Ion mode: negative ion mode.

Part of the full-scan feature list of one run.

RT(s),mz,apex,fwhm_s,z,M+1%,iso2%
20,161.892,3.3e1,10,-,-,-
21,248.940,3.3e1,9,-,-,-
32,246.938,3.5e1,34,-,-,-
33,161.896,3.1e1,6,-,-,-
35,304.786,3.0e1,8,-,-,-
36,161.893,2.9e1,6,-,-,-
38,160.896,4.3e1,9,-,-,-
39,248.940,3.6e1,9,-,-,-
39,164.893,3.6e1,6,-,-,-
43,272.955,1.3e3,4,-,-,-
43,402.917,7.3e2,4,1,39,41
43,516.896,7.2e2,4,1,45,57
43,500.920,5.4e2,4,-,-,-
43,274.958,5.4e2,5,-,-,-
43,386.940,4.5e2,4,-,-,-
43,532.876,4.3e2,4,1,38,-
43,388.940,2.7e2,4,-,-,-
43,646.855,2.7e2,4,-,-,-
43,630.878,2.7e2,4,-,-,-
43,387.942,2.2e2,4,-,-,-
43,550.850,4.7e1,4,-,-,-
44,288.935,8.3e2,5,1,26,24
44,273.961,5.4e2,5,-,-,-
44,304.915,3.1e2,5,-,-,-
44,114.990,1.5e2,5,-,-,-
44,130.983,1.2e2,5,-,-,-
44,146.962,9.6e1,4,-,-,-
45,174.956,3.1e2,6,-,-,-
51,333.060,5.3e2,7,-,-,-
51,162.941,1.9e2,3,-,-,-
51,259.022,1.4e2,8,-,-,-
51,345.996,1.2e2,3,-,-,-
51,300.052,3.0e1,4,-,-,-
52,603.006,2.5e2,4,-,-,-
52,135.030,1.5e2,6,-,-,-
52,165.041,9.9e1,4,-,-,-
53,565.049,1.0e3,11,1,18,7
53,535.041,1.1e2,6,-,-,-
53,439.089,6.9e1,4,-,-,-
54,607.082,8.1e1,6,-,-,-
